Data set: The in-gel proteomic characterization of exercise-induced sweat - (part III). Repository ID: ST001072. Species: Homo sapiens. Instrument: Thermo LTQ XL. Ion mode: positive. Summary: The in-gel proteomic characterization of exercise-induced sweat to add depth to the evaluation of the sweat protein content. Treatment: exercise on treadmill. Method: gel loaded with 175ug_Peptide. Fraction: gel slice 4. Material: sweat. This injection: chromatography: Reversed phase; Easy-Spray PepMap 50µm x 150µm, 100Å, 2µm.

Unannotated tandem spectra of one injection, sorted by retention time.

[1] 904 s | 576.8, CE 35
440.9 (12), 444.6 (4), 462.3 (21), 462.9 (24), 480.6 (7), 481.7 (13), 482.8 (51), 500.1 (7), 517.8 (6), 538.7 (6), 541.0 (8), 548.0 (6), 556.7 (7), 558.2 (34), 558.8 (100), 559.8 (17), 576.8 (16)

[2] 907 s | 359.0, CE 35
264.6 (4), 270.2 (4), 278.9 (8), 314.9 (6), 339.1 (10), 341.0 (100), 342.0 (5), 358.8 (14)

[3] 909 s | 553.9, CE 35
416.9 (7), 417.8 (9), 439.1 (9), 440.0 (14), 459.0 (18), 459.9 (18), 509.2 (5), 515.8 (7), 517.0 (4), 518.0 (9), 533.8 (7), 535.0 (36), 535.8 (100), 536.8 (12), 553.8 (19)

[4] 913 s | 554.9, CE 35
413.1 (6), 418.8 (16), 439.7 (6), 440.9 (12), 457.2 (5), 460.2 (10), 461.1 (44), 478.3 (4), 500.9 (4), 510.5 (7), 519.0 (12), 534.9 (7), 535.9 (26), 536.8 (100), 554.8 (14)

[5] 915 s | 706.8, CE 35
498.9 (14), 570.1 (18), 570.8 (37), 592.2 (29), 592.9 (100), 610.6 (10), 612.2 (16), 612.9 (56), 620.9 (7), 621.7 (8), 630.3 (7), 630.9 (8), 635.2 (5), 660.7 (5), 662.1 (9), 670.6 (9), 680.1 (8), 687.0 (5), 688.4 (68), 689.0 (54), 689.9 (6), 706.7 (15)

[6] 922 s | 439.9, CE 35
325.0 (7), 325.8 (23), 344.9 (12), 345.8 (7), 395.2 (7), 396.0 (5), 398.7 (5), 403.9 (7), 420.8 (54), 421.8 (100), 422.9 (8), 439.9 (15)

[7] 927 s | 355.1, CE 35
267.0 (100), 284.6 (6), 285.2 (4), 336.8 (30), 337.9 (8), 339.1 (9), 354.8 (6)

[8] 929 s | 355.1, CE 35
261.0 (6), 267.0 (100), 285.0 (17), 336.8 (43), 337.9 (7), 339.0 (5)

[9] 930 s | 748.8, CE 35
611.7 (20), 612.7 (58), 633.2 (10), 633.9 (36), 634.8 (50), 652.1 (5), 654.2 (25), 654.8 (54), 672.4 (9), 685.8 (5), 689.0 (5), 701.7 (5), 702.7 (9), 703.8 (10), 704.6 (5), 708.5 (5), 712.8 (12), 728.3 (6), 729.9 (34), 730.7 (100), 731.8 (8), 748.8 (8)

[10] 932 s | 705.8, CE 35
569.0 (25), 570.0 (26), 591.0 (32), 591.9 (45), 593.2 (10), 609.8 (6), 611.0 (32), 611.9 (54), 621.0 (6), 628.2 (6), 629.6 (15), 631.9 (6), 643.9 (10), 659.2 (6), 661.5 (14), 669.7 (9), 678.1 (6), 686.1 (6), 687.0 (59), 687.8 (100), 688.8 (8), 705.9 (15)

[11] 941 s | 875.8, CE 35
645.3 (8), 687.9 (10), 738.8 (29), 739.6 (45), 740.2 (15), 760.9 (85), 761.8 (83), 778.5 (15), 779.4 (21), 780.6 (25), 781.8 (46), 799.4 (9), 829.6 (10), 838.7 (10), 839.6 (20), 851.2 (8), 855.7 (21), 856.9 (69), 857.6 (100), 858.6 (19), 874.1 (7), 875.5 (25)

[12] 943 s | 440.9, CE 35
159.0 (24), 305.0 (4), 325.7 (13), 326.9 (8), 345.9 (6), 346.9 (11), 354.8 (4), 378.9 (7), 396.0 (5), 399.7 (5), 405.0 (7), 419.9 (4), 421.2 (11), 422.0 (70), 422.8 (100), 423.8 (14), 440.8 (10)

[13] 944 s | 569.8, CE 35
433.0 (8), 434.0 (5), 454.8 (23), 455.8 (18), 472.9 (7), 473.8 (7), 474.9 (9), 475.9 (19), 489.9 (4), 493.7 (6), 524.3 (4), 525.7 (5), 534.0 (7), 550.0 (10), 551.0 (42), 551.8 (100), 552.7 (17), 569.6 (14)

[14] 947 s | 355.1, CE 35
260.9 (5), 267.1 (100), 284.9 (16), 336.8 (41), 337.9 (9), 339.1 (6)

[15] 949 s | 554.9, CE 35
418.8 (15), 424.7 (4), 440.0 (9), 440.9 (13), 459.5 (8), 460.8 (55), 478.0 (7), 478.8 (7), 494.2 (7), 510.3 (4), 511.7 (6), 516.8 (6), 518.8 (13), 534.9 (9), 536.2 (52), 536.8 (100), 537.5 (21), 538.2 (4), 554.7 (25)

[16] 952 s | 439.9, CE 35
303.0 (4), 325.8 (25), 343.5 (4), 344.9 (21), 345.9 (11), 354.0 (4), 395.3 (5), 398.1 (4), 419.1 (5), 419.9 (5), 421.0 (67), 421.9 (100), 422.9 (15), 439.6 (16)

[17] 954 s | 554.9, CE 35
419.0 (11), 439.9 (7), 440.8 (12), 459.0 (6), 459.9 (7), 460.9 (29), 478.3 (15), 508.6 (4), 511.0 (4), 516.7 (4), 518.7 (15), 534.9 (8), 536.7 (100), 537.9 (20), 554.5 (11)

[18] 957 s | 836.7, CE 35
681.9 (7), 699.7 (29), 700.8 (59), 704.4 (9), 721.9 (48), 722.9 (66), 740.3 (11), 742.2 (34), 742.9 (18), 750.1 (7), 751.6 (8), 773.9 (8), 790.5 (13), 799.1 (16), 800.3 (13), 801.0 (13), 808.2 (8), 816.6 (7), 817.7 (42), 818.7 (100), 819.4 (16), 836.5 (15)

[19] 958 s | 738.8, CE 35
557.6 (6), 569.0 (6), 601.8 (17), 602.8 (28), 623.8 (33), 624.8 (32), 642.7 (7), 643.9 (6), 644.7 (52), 652.4 (8), 664.6 (9), 674.7 (7), 675.8 (8), 679.6 (6), 683.7 (8), 701.0 (6), 702.9 (20), 718.8 (9), 719.8 (36), 720.7 (100), 721.7 (8), 738.6 (21)

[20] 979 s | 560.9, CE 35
424.1 (4), 425.1 (14), 446.2 (17), 447.0 (19), 464.9 (6), 465.9 (6), 466.9 (49), 469.1 (4), 484.7 (8), 516.6 (5), 517.8 (4), 522.9 (5), 524.1 (4), 524.9 (11), 540.8 (8), 541.9 (30), 542.8 (100), 543.7 (21), 560.8 (11)

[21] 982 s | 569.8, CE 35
433.0 (9), 434.1 (7), 455.0 (30), 456.0 (19), 472.4 (4), 473.4 (8), 474.7 (7), 475.8 (14), 476.8 (4), 493.0 (5), 525.2 (5), 533.6 (13), 539.0 (5), 548.9 (4), 550.9 (31), 551.7 (100), 552.9 (13), 569.8 (14)

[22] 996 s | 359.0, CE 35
269.1 (6), 279.0 (4), 315.1 (4), 322.8 (7), 327.0 (6), 340.2 (5), 340.9 (100), 341.9 (10), 359.1 (6)

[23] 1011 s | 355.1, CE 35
267.0 (100), 285.0 (14), 336.9 (31), 337.9 (7), 355.0 (6)

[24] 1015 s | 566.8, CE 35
431.0 (64), 451.8 (8), 452.8 (29), 472.7 (65), 490.9 (5), 503.8 (4), 521.9 (6), 523.2 (7), 530.0 (4), 530.7 (17), 548.0 (40), 548.8 (100), 549.8 (21), 566.8 (18)

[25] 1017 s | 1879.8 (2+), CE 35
1640.8 (64), 1648.7 (20), 1816.8 (100), 1845.4 (76), 1852.5 (99), 1854.1 (51), 1862.0 (15)

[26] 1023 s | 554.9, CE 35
418.7 (8), 427.2 (4), 439.9 (5), 441.0 (22), 457.2 (5), 460.1 (11), 460.9 (44), 478.1 (5), 494.3 (6), 509.0 (5), 510.7 (9), 512.0 (5), 513.9 (6), 518.7 (19), 534.8 (14), 535.8 (22), 536.9 (100), 537.9 (18), 554.5 (13), 555.2 (6)

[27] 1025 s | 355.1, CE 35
260.9 (5), 267.0 (100), 284.9 (15), 336.8 (46), 337.9 (7), 339.0 (4), 354.8 (4)

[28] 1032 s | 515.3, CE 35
175.1 (16), 242.2 (18), 257.1 (34), 274.1 (8), 341.1 (9), 368.2 (8), 379.9 (9), 400.9 (13), 421.0 (20), 422.0 (25), 439.7 (6), 469.2 (6), 472.0 (6), 473.2 (11), 479.0 (18), 480.3 (33), 481.4 (21), 494.8 (7), 496.8 (100), 497.9 (54), 498.6 (37), 506.3 (8)

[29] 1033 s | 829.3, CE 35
232.1 (10), 572.4 (6), 589.4 (27), 692.7 (23), 693.9 (6), 714.2 (16), 714.9 (48), 715.7 (13), 732.6 (8), 734.6 (20), 735.7 (21), 743.8 (6), 752.8 (6), 767.3 (7), 782.6 (9), 791.0 (10), 792.5 (8), 793.3 (8), 810.1 (15), 810.8 (100), 811.7 (50), 812.6 (18)

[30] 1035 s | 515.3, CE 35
158.1 (8), 175.1 (38), 225.1 (8), 242.1 (29), 257.2 (46), 274.1 (11), 323.6 (8), 341.3 (14), 367.4 (12), 368.4 (8), 400.9 (10), 401.9 (7), 420.8 (29), 421.9 (17), 471.0 (12), 479.0 (14), 480.2 (21), 481.4 (51), 496.4 (33), 497.0 (100), 497.7 (49), 498.4 (73)
